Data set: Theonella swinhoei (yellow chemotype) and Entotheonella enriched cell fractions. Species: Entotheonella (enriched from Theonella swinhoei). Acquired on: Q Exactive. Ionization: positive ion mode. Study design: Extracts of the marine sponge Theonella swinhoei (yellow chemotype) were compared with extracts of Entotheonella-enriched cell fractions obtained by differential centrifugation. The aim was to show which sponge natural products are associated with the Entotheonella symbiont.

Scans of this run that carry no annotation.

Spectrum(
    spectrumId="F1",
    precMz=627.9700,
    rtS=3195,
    peak_mz=[133.086, 147.102, 149.023, 150.027, 157.122, 159.138, 167.034, 173.117, 174.072, 175.133, 176.136, 184.074, 223.063, 225.042, 227.200, 228.204, 233.174, 234.178, 239.091, 251.184, 257.247, 285.009, 291.216, 299.061, 304.097, 309.225, 313.197, 313.274, 348.190, 355.070, 359.028, 367.267, 447.292, 476.687, 505.334, 621.418],
    intensity=[22, 14, 257, 15, 216, 48, 24, 23, 14, 484, 28, 57, 20, 18, 999, 171, 146, 46, 12, 14, 24, 62, 17, 19, 18, 17, 13, 16, 13, 46, 15, 21, 19, 17, 27, 51]
)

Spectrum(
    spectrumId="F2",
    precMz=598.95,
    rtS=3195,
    peak_mz=[133.086, 135.117, 149.023, 157.122, 158.126, 159.138, 173.117, 175.133, 176.136, 184.074, 215.164, 225.042, 227.201, 233.174, 234.178, 251.185, 255.231, 266.247, 277.216, 291.216, 299.062, 309.227, 313.273, 331.207, 367.268, 375.171, 389.250, 413.265, 425.313, 447.292, 471.302, 478.331, 481.333, 505.334, 527.365, 563.376],
    intensity=[95, 39, 176, 438, 49, 82, 46, 999, 90, 41, 47, 25, 160, 356, 25, 55, 91, 26, 25, 66, 48, 57, 55, 26, 46, 67, 60, 90, 26, 90, 179, 23, 120, 91, 72, 82]
)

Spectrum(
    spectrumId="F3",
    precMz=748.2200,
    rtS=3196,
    peak_mz=[175.133, 184.073, 185.077, 186.078, 227.200, 228.204, 255.232, 283.263, 284.266],
    intensity=[19, 999, 97, 27, 119, 23, 22, 133, 30]
)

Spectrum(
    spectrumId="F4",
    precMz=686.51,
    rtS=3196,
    peak_mz=[144.102, 162.113, 175.133, 200.128, 236.149, 237.153, 398.363, 442.352, 443.355, 444.359, 460.363, 461.366, 462.369, 684.577],
    intensity=[61, 15, 11, 20, 450, 61, 20, 460, 161, 32, 999, 410, 90, 579]
)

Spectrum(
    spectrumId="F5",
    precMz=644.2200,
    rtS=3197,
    peak_mz=[133.086, 133.101, 135.117, 136.121, 149.023, 149.133, 157.122, 159.117, 160.042, 173.133, 174.136, 175.133, 176.136, 177.164, 185.132, 227.200, 233.175, 234.179, 259.242, 260.245, 265.195, 269.225, 287.236, 312.253, 326.270, 357.243, 358.248, 358.311, 362.142, 385.237, 386.240, 387.243, 413.265, 483.352, 500.486, 642.468],
    intensity=[93, 50, 690, 99, 225, 132, 368, 43, 114, 999, 135, 801, 66, 135, 45, 40, 261, 49, 783, 188, 181, 41, 145, 168, 41, 615, 219, 62, 48, 910, 238, 40, 46, 58, 51, 43]
)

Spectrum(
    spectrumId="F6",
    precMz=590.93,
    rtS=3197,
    peak_mz=[123.117, 133.086, 135.117, 149.024, 157.122, 159.138, 167.056, 175.133, 176.136, 177.164, 233.175, 234.178, 239.095, 266.248, 268.263, 268.978, 282.280, 285.010, 287.236, 299.061, 309.228, 313.274, 355.069, 362.142, 413.266, 418.996, 460.451, 478.328, 527.482, 528.486, 554.527, 563.377, 572.541, 573.544, 574.555, 589.394],
    intensity=[85, 186, 47, 233, 521, 115, 46, 999, 83, 41, 374, 43, 205, 41, 41, 119, 42, 642, 41, 261, 66, 45, 374, 40, 164, 72, 80, 121, 47, 46, 160, 74, 262, 122, 104, 90]
)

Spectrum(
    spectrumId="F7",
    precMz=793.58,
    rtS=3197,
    peak_mz=[167.034, 173.133, 175.133, 176.136, 177.164, 184.073, 185.077, 199.169, 225.043, 227.201, 228.204, 229.207, 233.175, 234.178, 246.089, 251.185, 255.231, 260.104, 272.104, 283.263, 284.266, 299.062, 301.141, 307.262, 309.279, 310.282, 311.286, 313.273, 337.273, 394.347, 413.266, 414.270, 478.332, 500.484, 551.505, 793.576],
    intensity=[15, 15, 176, 16, 16, 613, 52, 22, 14, 999, 390, 46, 67, 13, 12, 12, 33, 12, 37, 62, 13, 14, 35, 22, 811, 505, 86, 65, 27, 23, 157, 39, 29, 14, 24, 12]
)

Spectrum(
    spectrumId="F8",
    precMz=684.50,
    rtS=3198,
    peak_mz=[144.102, 162.112, 200.128, 236.149, 237.152, 398.360, 442.352, 443.356, 444.357, 460.363, 461.366, 462.369],
    intensity=[44, 17, 14, 343, 35, 13, 409, 122, 15, 999, 306, 40]
)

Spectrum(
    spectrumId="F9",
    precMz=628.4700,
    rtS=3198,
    peak_mz=[133.086, 135.117, 149.023, 149.133, 157.122, 158.126, 159.138, 167.034, 173.117, 175.133, 176.136, 177.164, 184.073, 199.170, 223.064, 225.043, 227.200, 228.204, 233.174, 234.178, 239.090, 257.247, 285.010, 291.220, 299.061, 313.273, 355.069, 356.069, 359.027, 389.254, 413.266, 447.291, 505.331, 563.375, 577.523, 621.415],
    intensity=[42, 15, 321, 14, 225, 17, 44, 46, 14, 469, 42, 20, 60, 19, 19, 22, 999, 172, 167, 17, 15, 40, 44, 25, 37, 46, 59, 17, 17, 31, 19, 18, 16, 19, 14, 21]
)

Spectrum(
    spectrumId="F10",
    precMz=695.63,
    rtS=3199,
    peak_mz=[144.102, 149.023, 157.086, 157.123, 162.112, 175.133, 233.174, 236.149, 264.268, 265.272, 266.285, 278.284, 279.288, 292.300, 322.310, 336.326, 352.321, 367.137, 380.316, 413.266, 422.362, 439.390, 442.353, 460.362, 472.364, 516.514, 574.557, 590.550, 591.554, 633.629, 634.631, 637.301, 677.619, 678.622, 693.360, 695.629],
    intensity=[80, 130, 71, 64, 408, 151, 62, 95, 305, 64, 85, 999, 193, 77, 53, 137, 114, 69, 96, 129, 67, 51, 58, 122, 93, 90, 81, 209, 120, 126, 69, 79, 385, 172, 241, 154]
)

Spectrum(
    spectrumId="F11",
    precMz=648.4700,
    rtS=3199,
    peak_mz=[184.073, 193.143, 199.148, 227.200, 233.175, 234.178, 251.185, 255.232, 259.242, 264.064, 264.269, 278.284, 291.217, 296.256, 307.264, 309.228, 338.343, 349.258, 350.268, 362.139, 362.273, 367.269, 368.389, 393.297, 394.349, 413.265, 478.328, 479.231, 480.236, 535.326, 536.290, 550.553, 591.393, 592.399, 646.504, 646.632],
    intensity=[343, 38, 41, 200, 999, 147, 165, 148, 59, 55, 52, 67, 251, 40, 55, 233, 44, 113, 46, 160, 50, 168, 42, 53, 38, 51, 50, 252, 107, 147, 38, 63, 185, 152, 157, 50]
)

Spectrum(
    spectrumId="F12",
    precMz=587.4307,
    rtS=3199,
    peak_mz=[123.117, 133.086, 149.023, 157.086, 157.122, 159.138, 173.072, 174.072, 175.133, 176.136, 184.074, 199.169, 227.201, 228.204, 233.175, 264.065, 264.269, 278.285, 282.279, 296.294, 301.140, 304.099, 313.274, 314.306, 355.285, 362.141, 413.266, 447.292, 474.309, 478.329, 505.333, 550.516, 563.378, 568.529, 569.530, 570.527],
    intensity=[73, 155, 214, 65, 458, 77, 65, 102, 999, 79, 71, 92, 389, 255, 330, 77, 65, 181, 187, 294, 122, 68, 91, 103, 121, 81, 406, 82, 142, 135, 74, 79, 119, 88, 66, 64]
)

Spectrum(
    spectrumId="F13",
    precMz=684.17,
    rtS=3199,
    peak_mz=[144.102, 162.112, 200.128, 236.149, 237.152, 398.363, 442.352, 443.355, 444.358, 460.363, 461.366, 462.370],
    intensity=[48, 17, 13, 330, 31, 11, 426, 124, 13, 999, 289, 33]
)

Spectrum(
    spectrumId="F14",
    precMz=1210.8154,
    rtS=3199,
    peak_mz=[85.029, 107.050, 149.060, 161.096, 163.112, 175.112, 184.073, 188.083, 203.107, 204.110, 205.122, 217.159, 219.174, 220.178, 221.117, 237.112, 259.169, 260.172, 415.175, 416.178, 471.238, 472.241, 527.300, 528.305, 563.228, 619.290, 675.351, 691.347, 747.409],
    intensity=[48, 21, 18, 26, 57, 24, 56, 35, 237, 28, 19, 35, 166, 25, 56, 13, 999, 169, 69, 17, 35, 11, 26, 10, 20, 15, 12, 15, 13]
)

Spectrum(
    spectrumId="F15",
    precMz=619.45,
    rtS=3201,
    peak_mz=[173.117, 175.133, 176.136, 184.073, 203.092, 215.163, 227.200, 233.175, 234.178, 239.106, 251.185, 282.279, 291.216, 309.227, 313.197, 340.356, 362.142, 367.268, 371.237, 389.250, 413.263, 447.292, 448.294, 478.327, 495.838, 503.313, 505.333, 554.524, 563.376, 572.541, 573.540, 574.555, 575.557, 600.566, 601.583, 617.598],
    intensity=[60, 999, 88, 292, 25, 27, 69, 443, 67, 66, 73, 21, 88, 95, 21, 33, 34, 74, 24, 26, 24, 71, 22, 27, 22, 25, 75, 35, 85, 90, 32, 130, 34, 31, 23, 72]
)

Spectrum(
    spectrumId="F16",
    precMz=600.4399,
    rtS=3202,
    peak_mz=[173.132, 175.133, 176.136, 184.073, 233.175, 234.178, 251.185, 255.232, 259.242, 264.064, 291.216, 295.226, 309.227, 313.274, 331.207, 349.258, 355.285, 367.268, 375.171, 389.251, 399.197, 400.201, 413.266, 414.268, 423.280, 425.310, 447.294, 471.303, 472.305, 478.328, 481.333, 483.352, 492.344, 505.336, 527.367, 563.377],
    intensity=[28, 999, 107, 66, 413, 64, 60, 70, 28, 27, 86, 51, 85, 108, 55, 26, 27, 56, 94, 118, 89, 28, 193, 60, 55, 36, 136, 248, 76, 73, 133, 61, 33, 139, 98, 97]
)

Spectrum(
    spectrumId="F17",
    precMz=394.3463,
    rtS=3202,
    peak_mz=[57.071, 58.074, 59.050, 69.071, 71.086, 72.090, 89.060, 149.023, 150.027, 151.028, 167.034, 168.037, 394.347],
    intensity=[130, 26, 16, 15, 155, 39, 11, 999, 562, 77, 29, 13, 401]
)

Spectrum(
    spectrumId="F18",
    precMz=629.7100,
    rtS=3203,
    peak_mz=[133.086, 135.117, 149.023, 150.027, 157.122, 158.126, 159.138, 173.117, 175.133, 176.136, 184.073, 199.169, 215.164, 223.062, 225.041, 227.200, 228.204, 233.175, 251.184, 285.008, 291.216, 301.141, 304.098, 309.228, 313.274, 339.291, 355.071, 367.269, 389.251, 413.267, 447.290, 469.335, 505.332, 563.378, 577.524, 621.415],
    intensity=[59, 19, 269, 23, 282, 19, 69, 20, 620, 61, 25, 17, 20, 18, 24, 999, 165, 261, 30, 18, 29, 19, 21, 30, 19, 21, 27, 24, 25, 98, 44, 30, 29, 28, 27, 26]
)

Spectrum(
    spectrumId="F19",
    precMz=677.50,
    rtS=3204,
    peak_mz=[149.023, 149.132, 151.148, 157.122, 159.117, 163.148, 173.132, 174.136, 175.133, 177.164, 178.167, 184.074, 185.132, 189.164, 190.167, 203.179, 233.174, 255.210, 259.242, 260.245, 265.194, 269.225, 278.284, 282.278, 292.300, 357.242, 358.245, 361.273, 362.274, 535.472, 537.488, 538.490, 549.313, 605.378, 643.472, 644.477],
    intensity=[21, 39, 23, 43, 21, 41, 660, 61, 137, 849, 96, 27, 67, 349, 39, 29, 46, 68, 999, 157, 35, 24, 44, 26, 53, 700, 131, 238, 45, 28, 415, 137, 31, 20, 75, 39]
)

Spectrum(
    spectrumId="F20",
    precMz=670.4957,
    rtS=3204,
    peak_mz=[149.023, 150.027, 157.122, 159.138, 167.034, 167.056, 175.133, 176.136, 184.073, 222.133, 223.063, 225.042, 227.200, 233.175, 234.178, 239.095, 285.010, 290.285, 291.216, 299.062, 300.062, 309.227, 355.070, 359.028, 360.027, 361.026, 389.249, 394.348, 413.267, 425.310, 432.371, 446.345, 447.289, 447.351, 505.336, 621.415],
    intensity=[999, 18, 191, 46, 110, 40, 477, 40, 50, 32, 42, 47, 548, 212, 18, 32, 56, 28, 46, 65, 31, 32, 89, 80, 52, 73, 18, 30, 32, 18, 71, 139, 31, 40, 39, 18]
)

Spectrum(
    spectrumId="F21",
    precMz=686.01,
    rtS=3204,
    peak_mz=[144.102, 162.113, 200.128, 236.149, 237.152, 398.362, 442.352, 443.356, 444.358, 460.363, 461.366, 462.369],
    intensity=[53, 18, 14, 376, 51, 12, 417, 129, 24, 999, 330, 70]
)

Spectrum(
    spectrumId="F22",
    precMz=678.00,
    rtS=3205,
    peak_mz=[149.023, 149.132, 151.148, 157.122, 159.117, 163.148, 173.132, 174.136, 175.133, 177.164, 178.167, 184.073, 185.132, 189.164, 190.167, 233.175, 255.211, 259.242, 260.245, 265.195, 269.225, 278.284, 292.300, 357.242, 358.245, 361.273, 362.278, 535.472, 536.476, 537.488, 538.491, 539.493, 549.312, 605.374, 643.474, 644.473],
    intensity=[33, 60, 28, 51, 28, 55, 708, 81, 99, 901, 111, 42, 70, 380, 45, 53, 75, 999, 200, 43, 28, 66, 54, 663, 176, 284, 57, 43, 26, 495, 199, 23, 26, 24, 56, 35]
)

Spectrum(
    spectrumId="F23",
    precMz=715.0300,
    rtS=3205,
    peak_mz=[149.023, 157.122, 162.112, 175.133, 184.073, 200.128, 227.200, 233.175, 236.149, 237.153, 264.268, 369.300, 412.379, 456.368, 457.372, 458.374, 474.379, 475.382, 476.385, 477.387, 712.608],
    intensity=[45, 22, 40, 55, 29, 16, 47, 23, 452, 68, 15, 14, 16, 395, 202, 43, 999, 519, 122, 15, 554]
)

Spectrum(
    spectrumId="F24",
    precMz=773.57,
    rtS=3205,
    peak_mz=[173.133, 175.133, 177.164, 184.073, 185.077, 191.143, 192.146, 195.002, 225.100, 227.200, 228.203, 233.174, 299.060, 309.278, 310.282, 383.203, 394.346, 413.265, 414.268, 478.328, 493.248, 494.253, 517.212, 549.314, 550.317, 573.279, 587.291, 605.375, 643.355, 644.357, 645.363, 683.371, 683.466, 699.417, 700.420, 701.426],
    intensity=[60, 411, 45, 974, 82, 636, 102, 58, 130, 999, 129, 157, 42, 840, 209, 59, 155, 97, 46, 65, 129, 46, 92, 166, 64, 42, 101, 57, 294, 173, 43, 43, 49, 235, 137, 50]
)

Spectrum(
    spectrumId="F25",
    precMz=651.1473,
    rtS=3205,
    peak_mz=[135.117, 145.102, 149.023, 149.132, 157.122, 158.126, 159.117, 159.138, 163.148, 173.059, 173.117, 173.133, 175.133, 176.136, 184.074, 215.164, 223.064, 225.043, 231.159, 233.175, 234.178, 237.221, 251.184, 291.217, 299.061, 309.226, 333.290, 351.300, 352.280, 367.267, 369.311, 383.884, 397.343, 425.313, 447.293, 505.338],
    intensity=[51, 22, 124, 20, 455, 27, 19, 119, 22, 19, 62, 47, 999, 104, 130, 28, 29, 60, 24, 437, 59, 28, 28, 91, 21, 84, 118, 223, 101, 20, 89, 47, 51, 20, 19, 56]
)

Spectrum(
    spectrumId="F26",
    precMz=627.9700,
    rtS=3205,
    peak_mz=[133.086, 133.101, 135.117, 147.102, 149.023, 150.027, 151.941, 157.122, 158.125, 159.138, 167.034, 175.133, 176.136, 184.074, 227.200, 228.204, 233.174, 234.178, 237.221, 243.057, 285.010, 286.008, 313.274, 351.299, 352.290, 355.069, 362.137, 367.267, 369.312, 485.830, 496.269, 497.272, 559.063],
    intensity=[32, 24, 20, 28, 176, 15, 16, 291, 15, 28, 20, 532, 36, 35, 999, 110, 186, 25, 32, 23, 26, 30, 25, 43, 19, 38, 34, 28, 21, 24, 107, 26, 28]
)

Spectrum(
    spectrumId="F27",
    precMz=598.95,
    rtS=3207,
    peak_mz=[133.086, 135.117, 149.023, 157.122, 158.126, 159.138, 173.117, 175.133, 176.136, 184.073, 227.200, 233.175, 234.177, 251.185, 255.232, 264.065, 266.247, 278.284, 280.263, 291.217, 295.227, 299.060, 301.140, 309.228, 313.273, 367.270, 375.171, 389.250, 399.197, 413.266, 447.294, 471.303, 481.333, 505.334, 527.365, 563.377],
    intensity=[96, 47, 227, 469, 41, 97, 41, 999, 102, 60, 147, 370, 48, 50, 106, 44, 43, 51, 38, 68, 45, 67, 40, 55, 45, 69, 70, 60, 38, 87, 82, 180, 111, 82, 57, 99]
)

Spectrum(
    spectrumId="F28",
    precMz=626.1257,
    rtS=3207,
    peak_mz=[133.086, 149.023, 157.122, 159.138, 167.033, 173.132, 175.133, 176.136, 184.074, 225.043, 227.200, 233.174, 234.178, 237.221, 257.247, 264.065, 285.008, 291.216, 299.060, 309.226, 313.274, 333.290, 351.301, 352.285, 355.070, 359.028, 369.311, 383.139, 439.147, 439.202, 440.206, 495.266, 496.269, 497.272, 551.326, 552.332],
    intensity=[52, 339, 331, 55, 53, 27, 632, 68, 88, 35, 999, 214, 27, 27, 65, 29, 61, 60, 74, 30, 34, 87, 134, 89, 56, 31, 68, 72, 62, 260, 87, 935, 475, 87, 163, 87]
)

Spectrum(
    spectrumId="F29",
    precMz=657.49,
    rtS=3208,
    peak_mz=[149.023, 157.122, 159.138, 173.132, 175.133, 176.136, 184.073, 208.118, 215.164, 223.063, 227.200, 228.204, 233.174, 234.178, 255.210, 257.225, 278.284, 291.216, 307.263, 309.228, 340.284, 357.242, 358.310, 367.268, 389.251, 413.267, 432.372, 433.377, 446.384, 447.295, 447.387, 505.337, 514.499, 515.502, 563.379, 621.418],
    intensity=[96, 441, 81, 294, 999, 118, 63, 116, 64, 104, 672, 110, 415, 65, 67, 265, 65, 94, 85, 60, 69, 322, 175, 96, 87, 62, 990, 254, 631, 119, 242, 123, 161, 72, 115, 131]
)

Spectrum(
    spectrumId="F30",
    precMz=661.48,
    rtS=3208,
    peak_mz=[143.086, 149.023, 149.133, 157.122, 159.117, 163.148, 173.133, 174.136, 175.133, 177.164, 178.167, 185.133, 189.164, 203.179, 223.148, 233.175, 255.210, 257.227, 259.242, 260.245, 264.269, 265.195, 266.199, 278.284, 292.300, 357.242, 358.245, 359.249, 361.273, 362.277, 385.237, 493.251, 549.317, 589.208, 643.471, 644.477],
    intensity=[15, 17, 58, 28, 38, 31, 307, 43, 71, 137, 18, 49, 54, 18, 21, 35, 27, 41, 599, 134, 15, 93, 20, 23, 26, 999, 275, 35, 68, 18, 39, 19, 24, 23, 39, 24]
)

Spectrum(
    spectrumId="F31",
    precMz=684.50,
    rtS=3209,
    peak_mz=[144.102, 162.112, 200.128, 236.149, 237.153, 398.362, 442.352, 443.356, 444.358, 460.363, 461.366, 462.369],
    intensity=[47, 14, 12, 324, 37, 11, 407, 132, 14, 999, 314, 44]
)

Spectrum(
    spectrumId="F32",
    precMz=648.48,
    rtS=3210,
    peak_mz=[184.074, 197.009, 215.165, 227.201, 231.160, 233.175, 234.178, 251.186, 255.233, 256.265, 259.243, 264.066, 264.268, 277.213, 278.284, 280.264, 291.216, 307.262, 309.227, 343.889, 349.258, 362.139, 367.269, 391.778, 464.322, 479.235, 502.500, 503.501, 535.297, 550.555, 591.398, 591.890, 592.394, 621.420, 646.505, 646.628],
    intensity=[333, 52, 82, 108, 45, 999, 202, 59, 59, 46, 49, 49, 93, 45, 59, 59, 231, 84, 190, 59, 66, 115, 96, 49, 62, 251, 49, 303, 87, 101, 72, 57, 64, 79, 238, 102]
)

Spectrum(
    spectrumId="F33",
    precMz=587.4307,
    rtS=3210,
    peak_mz=[123.117, 133.086, 135.117, 149.024, 157.122, 159.138, 173.072, 173.117, 173.133, 175.133, 176.136, 184.073, 227.200, 228.204, 233.175, 264.269, 278.283, 282.279, 291.216, 296.294, 301.139, 304.097, 313.274, 345.143, 355.284, 389.252, 413.267, 419.259, 447.295, 459.301, 473.316, 474.311, 478.329, 550.520, 552.522, 570.526],
    intensity=[40, 127, 42, 116, 441, 57, 53, 34, 35, 999, 55, 44, 408, 205, 236, 38, 115, 64, 35, 168, 67, 47, 61, 46, 68, 36, 353, 46, 36, 55, 36, 107, 140, 64, 36, 65]
)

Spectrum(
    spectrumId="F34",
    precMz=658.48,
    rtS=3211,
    peak_mz=[149.024, 157.122, 159.138, 173.132, 175.133, 176.136, 184.074, 208.118, 227.200, 228.204, 233.175, 234.178, 257.226, 258.230, 278.284, 290.284, 292.299, 307.262, 309.278, 331.209, 357.242, 358.310, 359.314, 389.251, 413.264, 432.372, 433.377, 446.384, 447.293, 447.388, 505.334, 514.497, 563.375, 621.419, 622.427, 656.584],
    intensity=[71, 377, 86, 334, 999, 90, 85, 123, 404, 115, 379, 71, 310, 64, 147, 82, 63, 83, 97, 74, 303, 155, 68, 147, 77, 848, 250, 546, 185, 248, 197, 118, 153, 191, 63, 557]
)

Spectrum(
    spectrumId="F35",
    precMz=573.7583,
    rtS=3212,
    peak_mz=[121.065, 121.102, 123.117, 133.086, 135.117, 149.023, 157.122, 158.126, 159.138, 173.118, 173.133, 175.133, 176.137, 177.163, 185.078, 189.164, 203.092, 227.200, 233.175, 234.177, 251.184, 282.278, 291.217, 301.140, 307.273, 309.227, 309.288, 381.800, 389.250, 413.267, 414.271, 426.797, 447.292, 478.329, 505.334, 563.375],
    intensity=[29, 28, 28, 122, 48, 159, 494, 27, 94, 31, 31, 999, 92, 30, 51, 54, 29, 48, 349, 46, 29, 54, 71, 72, 58, 31, 27, 77, 82, 289, 66, 80, 67, 77, 85, 61]
)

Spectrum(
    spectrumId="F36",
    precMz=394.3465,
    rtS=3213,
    peak_mz=[57.071, 58.074, 59.050, 69.071, 71.086, 72.090, 81.071, 89.060, 95.086, 149.023, 150.027, 151.028, 167.034, 168.037, 394.347],
    intensity=[112, 27, 13, 17, 142, 48, 10, 12, 12, 999, 526, 69, 24, 16, 225]
)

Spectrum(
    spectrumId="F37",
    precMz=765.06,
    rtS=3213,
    peak_mz=[159.138, 173.133, 175.133, 176.136, 184.073, 185.077, 199.169, 214.084, 225.100, 227.201, 228.204, 233.175, 236.149, 255.232, 283.263, 284.266, 291.217, 307.263, 311.294, 312.297, 313.273, 327.289, 393.298, 394.347, 401.211, 402.215, 478.328, 523.472, 537.489, 549.490, 561.486, 575.502, 576.507, 577.519, 578.523, 583.468],
    intensity=[20, 23, 210, 20, 999, 66, 61, 35, 26, 176, 30, 85, 21, 95, 201, 45, 20, 20, 82, 22, 36, 23, 23, 55, 142, 37, 43, 45, 41, 21, 28, 60, 33, 231, 46, 39]
)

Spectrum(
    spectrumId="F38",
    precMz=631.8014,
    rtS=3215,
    peak_mz=[133.086, 133.101, 135.081, 135.117, 149.023, 157.122, 158.126, 159.138, 173.117, 173.131, 175.075, 175.133, 176.136, 177.055, 184.073, 193.143, 215.164, 227.200, 228.204, 233.174, 234.178, 251.185, 283.264, 291.213, 309.225, 331.207, 367.268, 389.249, 413.265, 414.269, 447.293, 478.330, 505.336, 508.508, 563.376, 621.418],
    intensity=[84, 20, 37, 20, 277, 427, 19, 101, 33, 26, 20, 999, 83, 19, 100, 21, 34, 112, 72, 414, 49, 61, 80, 71, 70, 22, 21, 36, 82, 43, 81, 44, 73, 19, 39, 46]
)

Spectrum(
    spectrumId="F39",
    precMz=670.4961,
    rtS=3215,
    peak_mz=[149.023, 149.045, 157.122, 159.138, 167.034, 167.056, 175.133, 176.136, 184.073, 222.133, 223.063, 225.043, 227.200, 233.175, 234.179, 278.284, 285.009, 290.284, 291.217, 299.061, 300.062, 355.071, 356.074, 357.067, 359.027, 360.029, 361.026, 413.267, 432.369, 433.372, 446.344, 447.291, 447.351, 505.339, 563.376, 621.417],
    intensity=[999, 57, 217, 64, 95, 42, 548, 51, 47, 56, 48, 63, 566, 210, 32, 21, 89, 76, 68, 104, 49, 59, 26, 32, 91, 61, 81, 63, 648, 178, 241, 46, 61, 39, 38, 48]
)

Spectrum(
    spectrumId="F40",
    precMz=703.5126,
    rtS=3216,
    peak_mz=[149.023, 157.122, 175.133, 184.073, 227.200, 228.204, 233.175, 236.149, 237.152, 238.154, 255.232, 256.235, 278.284, 283.263, 284.266, 290.284, 291.288, 304.300, 313.273, 443.355, 444.359, 457.371, 458.374, 459.378, 461.366, 462.369, 463.371, 475.382, 476.385, 477.388, 561.488, 562.492, 563.502, 564.507, 700.599, 701.601],
    intensity=[67, 71, 185, 824, 287, 50, 70, 125, 98, 64, 999, 189, 57, 270, 51, 258, 56, 44, 50, 55, 61, 53, 86, 54, 82, 127, 79, 136, 246, 163, 157, 104, 171, 45, 148, 467]
)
